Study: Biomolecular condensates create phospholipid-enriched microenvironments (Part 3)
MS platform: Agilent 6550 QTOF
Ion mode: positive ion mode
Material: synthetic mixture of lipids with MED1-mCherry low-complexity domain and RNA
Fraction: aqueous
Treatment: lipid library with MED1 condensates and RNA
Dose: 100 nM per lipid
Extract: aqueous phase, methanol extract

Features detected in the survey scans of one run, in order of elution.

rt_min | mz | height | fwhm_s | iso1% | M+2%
8.55 | 431.069 | 1.3e4 | 8 | - | -
8.55 | 181.122 | 1.2e4 | 50 | - | -
8.56 | 89.070 | 2.2e4 | 102 | - | -
8.58 | 227.200 | 2.5e4 | 99 | - | -
8.58 | 269.247 | 2.3e4 | 96 | - | -
8.58 | 241.181 | 1.7e4 | 68 | - | -
8.58 | 308.279 | 1.2e4 | 45 | - | -
8.58 | 185.153 | 1.1e4 | 50 | - | -
8.58 | 354.285 | 9.8e3 | 47 | - | -
8.60 | 267.195 | 1.5e4 | 52 | - | -
8.60 | 171.138 | 1.4e4 | 61 | - | -
8.60 | 243.161 | 1.1e4 | 49 | - | -
8.60 | 181.051 | 9.8e3 | 47 | - | -
8.61 | 173.056 | 3.0e4 | 16 | - | -
8.61 | 162.077 | 1.4e4 | 28 | - | -
8.61 | 265.181 | 1.2e4 | 48 | - | -
8.61 | 922.010 | 1.1e4 | 49 | - | -
8.61 | 111.090 | 9.4e3 | 20 | - | -
8.61 | 313.145 | 9.2e3 | 45 | - | -
8.63 | 238.144 | 3.2e4 | 70 | - | -
8.63 | 266.212 | 2.3e4 | 92 | - | -
8.63 | 357.239 | 1.9e4 | 14 | - | -
8.63 | 254.175 | 1.6e4 | 55 | - | -
8.63 | 285.209 | 1.3e4 | 47 | - | -
8.63 | 328.212 | 1.2e4 | 51 | - | -
8.63 | 349.346 | 9.9e3 | 34 | - | -
8.63 | 355.319 | 9.2e3 | 45 | - | -
8.63 | 111.045 | 9.0e3 | 43 | - | -
8.65 | 209.155 | 3.6e4 | 109 | - | -
8.65 | 222.120 | 2.5e4 | 95 | - | -
8.65 | 190.106 | 2.3e4 | 12 | - | -
8.65 | 252.240 | 2.1e4 | 93 | - | -
8.65 | 346.010 | 1.9e4 | 77 | - | -
8.65 | 222.148 | 1.6e4 | 61 | - | -
8.65 | 299.225 | 1.2e4 | 48 | - | -
8.65 | 280.191 | 1.2e4 | 50 | - | -
8.65 | 269.174 | 1.0e4 | 47 | - | -
8.65 | 275.256 | 9.2e3 | 46 | - | -
8.65 | 275.164 | 9.0e3 | 44 | - | -
8.65 | 308.300 | 8.4e3 | 41 | - | -
8.65 | 339.289 | 7.4e3 | 43 | - | -
8.66 | 428.266 | 5.1e4 | 9 | 26 | -
8.66 | 394.259 | 4.8e4 | 10 | 32 | -
8.66 | 442.280 | 4.7e4 | 9 | 31 | -
8.66 | 72.080 | 3.8e4 | 8 | - | -
8.66 | 279.160 | 2.8e4 | 108 | - | -
8.66 | 121.051 | 2.4e4 | 111 | - | -
8.66 | 227.162 | 2.1e4 | 88 | - | -
8.66 | 427.281 | 2.0e4 | 11 | - | -
8.66 | 165.055 | 1.9e4 | 68 | - | -
8.66 | 255.194 | 1.8e4 | 69 | - | -
8.66 | 269.211 | 1.7e4 | 66 | - | -
8.66 | 236.165 | 1.7e4 | 71 | - | -
8.66 | 219.173 | 1.6e4 | 54 | - | -
8.66 | 303.269 | 1.2e4 | 48 | - | -
8.66 | 205.159 | 1.2e4 | 49 | - | -
8.66 | 259.197 | 1.1e4 | 34 | - | -
8.66 | 123.082 | 1.1e4 | 47 | - | -
8.66 | 275.236 | 1.0e4 | 47 | - | -
8.66 | 236.130 | 1.0e4 | 44 | - | -
8.66 | 314.270 | 9.4e3 | 41 | - | -
8.66 | 344.242 | 8.6e3 | 8 | - | -
8.66 | 344.207 | 7.6e3 | 6 | - | -
8.68 | 162.004 | 2.1e4 | 11 | - | -
8.68 | 309.171 | 1.8e4 | 61 | - | -
8.68 | 532.292 | 1.1e4 | 7 | - | -
8.68 | 198.151 | 8.7e3 | 42 | - | -
8.68 | 256.192 | 8.4e3 | 43 | - | -
8.68 | 196.135 | 8.3e3 | 39 | - | -
8.68 | 191.073 | 8.2e3 | 5 | - | -
8.70 | 263.235 | 3.1e4 | 115 | - | -
8.70 | 338.342 | 3.0e4 | 70 | - | -
8.70 | 213.185 | 2.4e4 | 101 | - | -
8.70 | 277.251 | 2.4e4 | 94 | - | -
8.70 | 250.987 | 2.2e4 | 28 | - | -
8.70 | 209.189 | 2.1e4 | 94 | - | -
8.70 | 342.227 | 1.8e4 | 74 | - | -
8.70 | 322.316 | 1.0e4 | 9 | - | -
8.70 | 280.158 | 9.0e3 | 7 | - | -
8.70 | 421.335 | 8.7e3 | 44 | - | -
8.70 | 212.167 | 8.2e3 | 43 | - | -
8.70 | 355.235 | 7.6e3 | 8 | - | -
8.70 | 344.284 | 6.6e3 | 40 | - | -
8.71 | 292.191 | 3.6e4 | 85 | - | -
8.71 | 149.022 | 3.4e4 | 125 | - | -
8.71 | 255.123 | 2.9e4 | 83 | 27 | -
8.71 | 261.084 | 2.4e4 | 12 | - | -
8.71 | 255.232 | 2.2e4 | 99 | - | -
8.71 | 269.139 | 2.0e4 | 76 | - | -
8.71 | 313.273 | 1.6e4 | 59 | - | -
8.71 | 323.185 | 1.6e4 | 66 | - | -
8.71 | 283.264 | 1.4e4 | 54 | - | -
8.71 | 253.143 | 1.3e4 | 51 | - | -
8.71 | 243.195 | 1.2e4 | 49 | - | -
8.71 | 249.185 | 1.1e4 | 47 | - | -
8.71 | 229.144 | 1.1e4 | 45 | - | -
8.71 | 301.229 | 1.1e4 | 16 | - | -
8.71 | 341.304 | 1.1e4 | 48 | - | -
8.71 | 663.454 | 1.1e4 | 46 | - | -
8.71 | 176.102 | 1.0e4 | 49 | - | -
8.71 | 246.171 | 9.8e3 | 48 | - | -
8.71 | 170.118 | 7.7e3 | 43 | - | -
8.71 | 300.255 | 7.5e3 | 27 | - | -
8.73 | 307.299 | 2.9e4 | 82 | - | -
8.73 | 196.169 | 2.2e4 | 68 | - | -
8.73 | 276.193 | 1.6e4 | 51 | - | -
8.73 | 791.563 | 1.5e4 | 12 | 81 | -
8.73 | 239.126 | 1.4e4 | 24 | - | -
8.73 | 89.035 | 1.4e4 | 49 | - | -
8.73 | 341.197 | 1.4e4 | 50 | - | -
8.73 | 282.279 | 1.3e4 | 47 | - | -
8.73 | 257.177 | 1.3e4 | 49 | - | -
8.73 | 207.067 | 1.2e4 | 38 | - | -
8.73 | 284.294 | 1.2e4 | 46 | - | -
8.73 | 253.215 | 8.1e3 | 42 | - | -
8.73 | 109.101 | 7.8e3 | 41 | - | -
8.73 | 258.207 | 6.7e3 | 39 | - | -
8.74 | 792.629 | 2.7e4 | 58 | 59 | -
8.74 | 354.230 | 2.6e4 | 85 | - | -
8.74 | 353.233 | 2.5e4 | 105 | - | -
8.74 | 241.216 | 2.3e4 | 104 | - | -
8.74 | 335.331 | 2.2e4 | 71 | - | -
8.74 | 342.015 | 1.4e4 | 48 | - | -
8.74 | 257.211 | 1.3e4 | 49 | - | -
8.74 | 585.430 | 1.2e4 | 48 | - | -
8.74 | 324.216 | 1.2e4 | 48 | - | -
8.74 | 327.289 | 1.2e4 | 52 | - | -
8.74 | 163.075 | 1.2e4 | 49 | - | -
8.74 | 250.181 | 9.5e3 | 45 | - | -
8.74 | 824.485 | 9.5e3 | 11 | - | -
8.74 | 273.208 | 9.0e3 | 21 | - | -
8.74 | 317.283 | 8.8e3 | 46 | - | -
8.74 | 339.339 | 8.8e3 | 45 | - | -
8.74 | 136.060 | 8.8e3 | 16 | - | -
8.74 | 153.093 | 8.5e3 | 43 | - | -
8.74 | 726.449 | 8.2e3 | 5 | - | -
8.74 | 280.254 | 7.5e3 | 12 | - | -
8.76 | 148.060 | 3.7e4 | 23 | - | -
8.76 | 291.266 | 3.0e4 | 126 | 28 | -
8.76 | 100.050 | 2.9e4 | 12 | - | -
8.76 | 217.083 | 1.9e4 | 21 | - | -
8.76 | 265.253 | 1.7e4 | 60 | - | -
8.76 | 309.206 | 1.5e4 | 60 | - | -
8.76 | 297.278 | 1.4e4 | 53 | - | -
8.76 | 278.182 | 1.4e4 | 56 | - | -
8.76 | 200.128 | 1.3e4 | 51 | - | -
8.76 | 228.232 | 1.2e4 | 48 | - | -
8.76 | 279.268 | 1.2e4 | 48 | - | -
8.76 | 238.224 | 1.2e4 | 46 | - | -
8.76 | 191.105 | 1.2e4 | 50 | - | -
8.76 | 169.089 | 1.0e4 | 44 | - | -
8.76 | 308.187 | 1.0e4 | 42 | - | -
8.76 | 386.254 | 9.0e3 | 44 | - | -
8.76 | 235.131 | 8.5e3 | 11 | - | -
8.76 | 339.230 | 8.1e3 | 36 | - | -
8.76 | 296.202 | 8.0e3 | 14 | - | -
8.76 | 286.239 | 8.0e3 | 42 | - | -
8.76 | 270.171 | 7.9e3 | 34 | - | -
8.76 | 197.119 | 7.8e3 | 35 | - | -
8.76 | 213.113 | 7.2e3 | 12 | - | -
8.76 | 347.233 | 6.7e3 | 28 | - | -
8.78 | 249.221 | 2.2e4 | 94 | - | -
8.78 | 285.241 | 1.6e4 | 59 | - | -
8.78 | 297.242 | 1.5e4 | 60 | - | -
8.78 | 299.258 | 1.4e4 | 56 | - | -
8.78 | 195.137 | 1.3e4 | 45 | - | -
8.78 | 229.179 | 1.0e4 | 45 | - | -
8.78 | 279.194 | 7.6e3 | 19 | - | -
8.78 | 336.236 | 7.3e3 | 8 | - | -
8.79 | 149.060 | 2.0e4 | 73 | - | -
8.79 | 235.169 | 1.8e4 | 69 | - | -
8.79 | 213.149 | 1.6e4 | 62 | - | -
8.79 | 271.226 | 1.4e4 | 51 | - | -
8.79 | 313.239 | 1.2e4 | 47 | - | -
8.79 | 372.241 | 9.9e3 | 45 | - | -
8.79 | 337.214 | 7.2e3 | 10 | - | -
8.79 | 252.163 | 6.8e3 | 18 | - | -
8.81 | 277.104 | 4.0e4 | 13 | - | -
8.81 | 289.250 | 1.5e4 | 59 | - | -
8.81 | 256.263 | 1.3e4 | 50 | - | -
8.81 | 261.241 | 1.3e4 | 51 | - | -
8.81 | 215.128 | 1.3e4 | 48 | - | -
8.81 | 148.096 | 1.1e4 | 12 | - | -
8.81 | 236.096 | 1.0e4 | 35 | - | -
8.81 | 172.097 | 8.4e3 | 42 | - | -
8.81 | 281.136 | 8.3e3 | 7 | - | -
8.81 | 95.085 | 7.9e3 | 41 | - | -
8.81 | 279.230 | 7.2e3 | 40 | - | -
8.81 | 278.259 | 7.1e3 | 36 | - | -
8.81 | 328.287 | 7.1e3 | 32 | - | -
8.81 | 278.112 | 6.5e3 | 5 | - | -
8.81 | 103.060 | 6.4e3 | 16 | - | -
8.83 | 391.284 | 1.7e4 | 59 | - | -
8.83 | 267.159 | 1.6e4 | 71 | - | -
8.83 | 355.290 | 1.0e4 | 45 | - | -
8.83 | 232.154 | 9.4e3 | 42 | - | -
8.83 | 216.159 | 7.9e3 | 36 | - | -
8.83 | 201.111 | 7.6e3 | 11 | - | -
8.83 | 231.160 | 6.1e3 | 12 | - | -
8.84 | 146.045 | 2.2e4 | 13 | - | -
